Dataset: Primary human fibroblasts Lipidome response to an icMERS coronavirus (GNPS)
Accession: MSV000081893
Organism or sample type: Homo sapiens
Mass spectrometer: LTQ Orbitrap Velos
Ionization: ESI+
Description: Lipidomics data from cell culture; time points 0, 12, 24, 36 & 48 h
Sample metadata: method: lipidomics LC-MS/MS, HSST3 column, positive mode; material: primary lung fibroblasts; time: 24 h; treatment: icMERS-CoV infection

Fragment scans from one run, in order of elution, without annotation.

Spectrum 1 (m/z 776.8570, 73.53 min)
272.305:89 300.328:209 392.371:52 409.361:29 730.993:26 758.865:339 759.936:999

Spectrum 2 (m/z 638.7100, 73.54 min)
619.969:999 621.013:101

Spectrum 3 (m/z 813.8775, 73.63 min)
184.035:169 463.548:87 519.671:93 547.744:94 561.638:112 575.717:95 589.740:101 603.771:111 617.830:85 631.794:106 645.840:84 673.914:99 687.966:105 715.891:111 729.909:102 744.033:93 758.010:134 795.971:999

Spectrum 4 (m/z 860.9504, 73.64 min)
356.438:24 370.449:35 576.863:21 592.699:23 650.983:63 802.949:20 824.861:29 826.076:36 829.096:32 842.166:74 843.176:479 844.056:999

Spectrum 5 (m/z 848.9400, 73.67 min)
534.867:85 535.847:154 590.917:142 591.922:350 830.272:999 831.249:79

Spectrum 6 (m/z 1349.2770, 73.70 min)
694.897:108 722.797:443 723.844:509 736.844:251 737.882:208 738.886:292 739.841:193 1082.225:182 1196.274:99 1234.396:136 1288.685:151 1289.898:271 1290.549:198 1291.462:124 1306.534:99 1331.598:177 1332.533:999 1333.434:259

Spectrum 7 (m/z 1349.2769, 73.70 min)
708.753:101 709.910:182 722.863:743 736.826:469 737.869:285 738.841:136 745.113:120 764.833:192 765.957:85 766.854:254 772.886:94 965.048:83 1286.592:106 1289.402:171 1313.857:98 1330.817:142 1331.620:999 1332.462:131

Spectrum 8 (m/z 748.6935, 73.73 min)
184.073:999 185.077:21 300.327:23 385.272:87 520.578:20

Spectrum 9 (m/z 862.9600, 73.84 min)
495.427:26 563.718:51 577.787:38 578.782:25 589.758:36 591.724:46 602.785:22 606.756:26 664.918:21 732.980:27 764.996:31 765.985:21 802.859:39 826.862:25 844.297:259 845.271:452 846.043:999

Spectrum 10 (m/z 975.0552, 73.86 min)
561.507:137 647.883:35 650.852:41 673.779:69 675.768:107 677.914:39 689.932:50 701.892:63 900.083:51 912.143:47 915.127:72 919.157:38 922.166:193 938.933:57 940.227:625 956.639:267 957.396:453 958.192:999

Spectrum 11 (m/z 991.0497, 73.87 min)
551.625:40 577.639:461 579.683:474 605.689:506 607.731:37 661.749:53 663.778:75 689.185:27 689.798:999 690.794:29 691.833:677 692.767:24 717.833:597 719.902:38 973.216:71 974.084:146

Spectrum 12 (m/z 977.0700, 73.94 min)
563.574:40 577.607:25 591.649:27 675.716:26 677.764:53 691.762:36 703.749:53 705.771:39 941.158:98 942.136:95 959.142:999 960.270:76

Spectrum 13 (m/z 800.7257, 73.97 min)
184.059:106 364.425:424 369.391:250 462.561:87 504.673:119 518.672:999 532.690:99 534.698:86 548.591:77 632.991:79 740.883:155 756.962:229 764.998:89 770.976:614 772.974:246 782.268:78 782.980:600 783.968:261

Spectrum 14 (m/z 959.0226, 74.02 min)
631.622:29 659.581:23 885.202:42 906.127:117 923.307:47 924.158:999 940.199:41 941.189:150 942.145:346

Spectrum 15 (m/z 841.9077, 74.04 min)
463.507:83 533.744:67 561.745:99 575.677:70 589.713:105 603.848:105 631.910:82 645.870:82 659.884:74 687.862:101 701.889:82 715.984:89 730.010:90 757.971:116 771.899:102 786.036:79 823.986:999 824.961:142

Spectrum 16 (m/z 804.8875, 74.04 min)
184.073:29 244.263:8 272.294:30 282.315:36 296.331:89 300.325:374 301.329:20 328.357:21 356.388:14 786.877:36 804.888:999

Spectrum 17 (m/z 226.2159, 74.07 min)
86.094:357 100.112:266 122.082:50 123.158:73 140.139:38 141.109:290 142.095:40 155.170:45 166.169:324 167.187:999 168.218:88 169.174:72 180.227:48 184.168:86 194.234:46 208.145:309 209.164:221 226.220:194

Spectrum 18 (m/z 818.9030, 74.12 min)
184.112:43 356.420:50 562.767:54 590.769:23 772.989:28 801.038:379 802.035:999

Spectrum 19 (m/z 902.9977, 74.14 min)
547.746:27 579.761:42 601.768:74 603.719:342 604.696:30 605.775:62 629.647:35 631.741:27 650.817:103 842.446:22 843.203:25 845.138:60 867.063:25 868.082:89 871.048:27 884.137:104 885.135:438 886.091:999

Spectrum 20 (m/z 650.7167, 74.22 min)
314.376:46 329.376:460 371.449:37 436.653:68 480.766:71 492.744:254 520.784:301 522.696:85 538.691:112 562.757:312 576.798:164 590.522:99 592.690:40 594.866:498 604.903:68 618.791:66 632.789:999 633.840:275

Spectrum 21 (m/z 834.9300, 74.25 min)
90.036:21 97.100:38 123.116:22 125.000:23 133.085:27 184.073:999 268.298:65 272.237:160 338.375:44 339.396:21 356.386:73 398.872:23 400.358:20 576.646:24 662.710:58 736.756:26 745.778:22 816.824:31

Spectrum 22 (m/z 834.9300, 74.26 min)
184.119:174 355.056:138 356.376:242 357.251:151 535.672:102 566.673:85 578.966:84 638.786:125 680.783:383 704.817:70 744.984:137 774.704:88 775.674:72 776.764:77 799.832:72 816.899:999 817.928:897 818.656:94

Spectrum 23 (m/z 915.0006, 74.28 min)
574.816:60 575.675:73 592.761:67 630.784:174 631.795:82 646.803:56 817.114:109 831.132:53 854.994:97 857.141:147 859.139:104 872.931:98 879.102:105 880.071:430 883.137:69 896.466:135 897.116:969 898.123:999

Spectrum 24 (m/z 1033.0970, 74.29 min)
97.065:294 106.893:265 115.075:999 121.100:273 123.116:367 265.298:244 337.119:266 337.282:283 377.330:273 420.220:266 457.481:255 532.470:234 637.234:287 699.298:271 887.527:264 994.647:230 1009.212:222 1015.025:686

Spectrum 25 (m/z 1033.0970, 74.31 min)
618.710:93 723.821:91 731.863:364 733.941:75 903.177:80 938.717:91 945.044:83 956.894:95 962.320:98 968.283:179 973.206:94 974.928:89 980.264:133 984.024:124 998.264:176 999.848:624 1015.119:999 1016.000:668

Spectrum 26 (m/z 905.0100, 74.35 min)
549.764:14 577.672:30 603.632:77 604.662:20 605.657:172 607.760:15 631.668:21 633.787:14 844.994:13 869.174:13 886.427:76 887.207:208 888.064:609 905.022:999

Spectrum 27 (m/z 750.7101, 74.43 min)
361.384:101 364.303:742 365.292:67 369.458:470 387.427:378 390.421:444 392.378:259 576.765:65 597.023:60 609.727:123 632.949:89 661.011:112 690.899:126 692.671:93 715.772:83 731.992:80 732.795:999 733.920:489

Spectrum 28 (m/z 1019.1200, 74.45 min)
577.739:48 579.803:51 605.665:872 607.665:107 633.746:106 661.735:39 663.785:43 689.767:126 691.809:99 717.824:999 718.865:42 719.830:588 745.878:151 747.892:36 983.382:39 984.234:29 1001.242:557 1002.219:160

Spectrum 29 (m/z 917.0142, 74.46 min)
592.765:29 593.739:25 617.837:20 631.838:51 632.817:47 649.004:22 819.200:32 820.205:23 856.330:21 857.161:40 858.280:24 859.103:27 880.335:22 881.334:53 882.182:195 899.022:595 900.109:999 900.903:25

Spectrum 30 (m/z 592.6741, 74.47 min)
284.331:6 592.673:999

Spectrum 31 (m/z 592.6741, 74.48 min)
574.657:999

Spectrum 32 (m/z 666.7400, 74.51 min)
648.002:325 648.960:26 666.732:999

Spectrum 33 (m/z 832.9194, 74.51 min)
97.101:9 113.132:9 184.073:151 186.077:8 268.298:23 272.294:92 282.315:25 296.330:40 300.325:230 310.349:9 324.360:17 328.356:84 338.375:14 352.393:20 356.388:93 786.880:8 814.907:52 832.923:999

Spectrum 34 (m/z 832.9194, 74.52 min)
184.078:45 281.108:44 296.367:48 355.200:178 465.513:46 772.809:45 773.911:47 787.093:89 797.962:46 815.038:924 816.022:999

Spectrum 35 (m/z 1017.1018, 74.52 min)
95.961:321 101.007:364 189.091:403 194.778:359 217.121:999 260.856:347 264.240:337 344.847:339 369.033:369 398.341:399 429.918:355 462.350:335 531.557:324 595.184:372 670.802:361 790.286:363 897.177:371 999.095:693

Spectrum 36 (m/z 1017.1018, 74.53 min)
603.721:107 605.635:125 633.716:62 661.772:161 689.783:104 715.838:107 717.873:273 743.773:76 842.195:72 956.830:119 959.003:83 961.228:70 964.257:90 981.407:63 982.232:390 983.204:66 999.132:822 1000.224:999

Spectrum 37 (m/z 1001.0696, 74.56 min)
538.705:62 715.969:29 925.092:29 927.314:140 941.256:68 945.235:38 948.228:90 956.303:28 959.437:34 965.288:112 966.230:999 967.328:42 969.305:53 971.391:39 982.610:59 983.224:587 984.210:271 984.960:36

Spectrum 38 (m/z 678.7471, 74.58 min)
272.299:556 300.334:999 310.363:143 314.363:37 340.418:95 356.420:252 506.758:29 524.696:40 548.720:63 590.846:54 660.792:216 661.683:257

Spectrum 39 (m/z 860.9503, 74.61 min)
842.417:46 843.118:243 844.037:999

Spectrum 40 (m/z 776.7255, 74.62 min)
97.101:24 184.073:999 185.077:62 268.301:20 272.293:56 282.314:67 294.313:22 296.330:47 300.324:140 356.385:21 385.273:147 387.288:32 392.290:35 492.549:118 520.580:113 576.640:29 730.776:32 758.845:27

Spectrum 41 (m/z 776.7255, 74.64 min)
184.073:127 300.335:90 369.372:527 385.338:167 390.358:89 392.355:522 492.698:218 520.759:304 591.651:164 635.565:54 716.686:116 718.768:71 720.849:79 730.906:83 741.987:57 757.953:79 758.797:622 759.889:999

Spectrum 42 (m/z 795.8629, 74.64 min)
132.138:153 352.392:23 664.731:999 795.851:144

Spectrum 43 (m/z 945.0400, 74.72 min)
604.835:22 620.777:43 650.810:26 660.922:20 674.879:22 676.157:22 676.885:66 884.948:41 885.914:57 887.170:36 899.230:30 909.152:40 910.197:69 926.298:72 927.175:421 928.126:999

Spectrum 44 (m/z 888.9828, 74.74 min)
106.895:8 109.101:9 184.073:95 185.076:13 296.331:7 300.324:18 338.376:17 356.387:10 548.621:8 566.626:10 576.644:30 590.661:14 594.647:9 622.688:11 632.698:14 646.714:10 870.973:34 888.990:999

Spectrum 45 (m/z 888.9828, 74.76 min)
300.261:50 338.395:43 548.906:33 564.737:44 576.779:51 589.737:37 604.653:45 605.856:26 828.929:79 831.085:26 843.026:36 844.985:26 853.109:57 854.096:81 870.444:74 871.119:455 872.087:999 873.116:46

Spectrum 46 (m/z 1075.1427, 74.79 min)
95.085:549 109.101:713 115.074:693 121.100:542 145.184:454 167.044:421 171.802:444 197.048:421 208.984:394 262.301:465 299.986:397 358.953:416 875.840:469 900.974:409 951.722:422 998.020:466 1045.138:404 1057.079:999

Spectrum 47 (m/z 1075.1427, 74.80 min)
690.764:71 823.844:82 968.182:83 987.348:68 998.007:412 1004.169:136 1010.146:105 1012.328:101 1016.129:163 1022.177:68 1027.206:88 1028.083:772 1040.130:153 1043.205:115 1045.204:84 1056.549:121 1057.343:999 1058.247:220

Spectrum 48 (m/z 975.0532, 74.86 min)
940.157:48 957.253:91 958.217:999 959.174:23

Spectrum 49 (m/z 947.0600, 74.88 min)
591.856:23 601.448:24 604.744:27 606.751:21 647.604:47 686.966:25 849.058:20 884.064:27 886.906:56 887.960:34 903.009:29 911.016:26 912.184:55 927.970:51 929.236:515 930.155:999 930.888:20

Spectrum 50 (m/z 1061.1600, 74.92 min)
109.101:610 137.132:675 149.131:721 152.891:592 273.152:520 329.375:540 357.970:721 400.112:575 409.054:522 421.853:736 434.462:598 571.024:699 642.190:488 653.153:999 666.616:734 679.154:553 1005.933:962 1056.346:742

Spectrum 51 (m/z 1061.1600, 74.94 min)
1005.240:27 1006.122:31 1025.312:91 1026.292:84 1043.308:999 1044.245:47

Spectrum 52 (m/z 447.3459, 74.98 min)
85.100:103 99.064:104 141.064:585 149.030:34 287.960:33 289.111:999 307.198:325 429.398:44 431.138:52

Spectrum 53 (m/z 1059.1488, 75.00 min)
91.962:199 105.107:267 134.836:239 178.786:219 198.131:196 213.792:235 217.121:999 237.266:206 358.055:222 460.200:218 500.856:232 520.761:202 911.548:241 963.944:231 1019.033:233 1039.026:197 1041.146:338

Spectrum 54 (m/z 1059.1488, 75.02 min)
748.726:62 806.688:55 825.121:59 887.987:88 893.397:80 970.677:55 985.192:63 988.785:64 998.311:54 999.343:80 1003.160:83 1004.130:94 1006.346:150 1023.227:65 1024.374:578 1025.316:96 1041.297:999 1042.217:804

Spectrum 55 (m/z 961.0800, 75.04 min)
605.740:73 633.788:91 659.766:37 661.744:69 687.844:43 689.847:28 698.443:22 715.720:25 864.048:30 898.051:29 901.059:76 915.999:23 925.895:216 926.895:21 942.990:418 944.017:999 944.946:110 952.524:26

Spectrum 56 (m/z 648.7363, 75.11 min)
647.726:244 648.357:6 648.407:6 648.454:6 648.506:7 648.556:7 648.736:999 648.956:7 649.005:6

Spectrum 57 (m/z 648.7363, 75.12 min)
648.276:475 648.965:999

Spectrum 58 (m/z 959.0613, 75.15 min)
538.671:27 631.791:26 659.797:30 861.309:42 898.449:32 899.199:48 900.213:25 901.211:42 913.262:32 923.161:56 924.129:128 927.181:25 929.302:21 940.329:123 941.417:641 942.224:999 943.102:24 949.851:26

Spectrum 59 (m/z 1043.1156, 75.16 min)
99.091:131 106.897:121 109.101:171 120.987:114 123.118:117 149.868:104 184.073:999 297.698:101 411.459:117 422.978:116 491.487:111 494.300:110 538.588:169 541.534:114 648.731:149 706.789:114 1008.831:117 1025.122:207

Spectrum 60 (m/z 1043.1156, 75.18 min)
657.459:25 687.765:147 715.882:141 746.883:22 950.165:38 967.121:24 969.305:115 982.929:62 990.336:118 997.391:26 1007.353:103 1008.225:999 1009.142:30 1011.336:41 1013.081:24 1025.121:420 1026.163:319 1027.110:27

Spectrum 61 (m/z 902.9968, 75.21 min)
590.851:147 591.773:64 603.764:77 646.979:85 885.196:512 886.176:999

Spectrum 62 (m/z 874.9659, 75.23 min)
184.106:67 356.408:45 562.844:41 563.792:32 575.624:126 577.675:59 590.797:46 601.698:76 603.645:44 689.756:100 814.989:29 839.931:30 857.011:562 858.061:999

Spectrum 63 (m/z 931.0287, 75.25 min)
618.816:193 619.804:115 646.842:104 647.858:58 912.582:51 913.243:582 914.180:999

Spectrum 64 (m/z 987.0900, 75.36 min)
631.761:38 659.754:40 687.827:51 926.893:43 928.159:26 929.253:34 951.202:36 952.291:85 968.465:84 969.285:411 970.208:999

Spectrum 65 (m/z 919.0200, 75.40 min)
563.068:67 576.879:58 590.796:50 591.688:73 638.706:49 680.802:65 799.795:63 820.942:65 821.944:60 859.260:284 860.490:71 873.221:92 886.937:81 890.380:50 900.225:222 901.142:607 902.119:999 902.985:59

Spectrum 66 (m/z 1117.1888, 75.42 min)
545.677:48 783.952:46 837.034:44 848.949:86 851.114:47 864.674:116 903.149:47 957.107:51 1004.732:50 1021.218:61 1033.580:46 1057.431:62 1061.071:93 1078.655:70 1087.207:61 1089.384:88 1099.313:999 1100.211:67

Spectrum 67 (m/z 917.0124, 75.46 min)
594.807:48 631.626:25 646.785:25 857.065:69 857.873:37 859.217:23 871.133:25 882.265:50 887.335:20 899.066:443 900.087:999 900.935:22

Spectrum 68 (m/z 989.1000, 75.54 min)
356.433:28 574.807:21 603.804:21 633.813:42 689.928:38 715.929:37 717.857:25 891.064:24 908.081:28 928.489:37 929.188:48 930.029:26 930.937:41 953.075:26 954.301:56 970.478:97 971.405:512 972.206:999

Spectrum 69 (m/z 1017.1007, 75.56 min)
133.973:283 144.810:281 177.868:263 184.073:574 201.128:308 259.205:360 283.990:261 318.140:264 391.160:300 436.425:297 470.030:286 535.792:267 977.889:278 999.035:999

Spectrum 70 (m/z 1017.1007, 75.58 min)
715.911:22 717.998:20 957.035:21 982.202:35 999.157:175 1000.223:999 1001.207:25

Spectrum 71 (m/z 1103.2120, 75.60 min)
769.273:104 820.914:158 919.263:137 920.100:160 933.146:94 977.344:159 1017.220:156 1029.165:79 1042.207:91 1043.441:176 1044.200:179 1048.296:180 1060.016:159 1068.182:83 1076.142:106 1085.258:999 1086.082:482 1101.110:118

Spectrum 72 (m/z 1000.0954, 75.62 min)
336.778:47 448.406:50 716.938:61 873.570:96 903.183:65 927.116:45 940.964:190 942.214:96 943.212:60 944.340:47 945.466:48 955.419:54 965.131:173 966.334:228 971.423:94 983.228:999 984.170:781 984.936:85

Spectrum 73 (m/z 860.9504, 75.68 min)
184.073:9 272.294:9 282.315:29 296.331:69 300.325:297 301.329:9 328.357:22 338.377:19 352.393:42 356.388:166 357.391:8 842.940:45 843.941:8 860.950:999

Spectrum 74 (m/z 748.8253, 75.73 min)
125.000:25 184.073:576 282.315:62 300.325:999 328.357:25 338.377:389 660.736:42
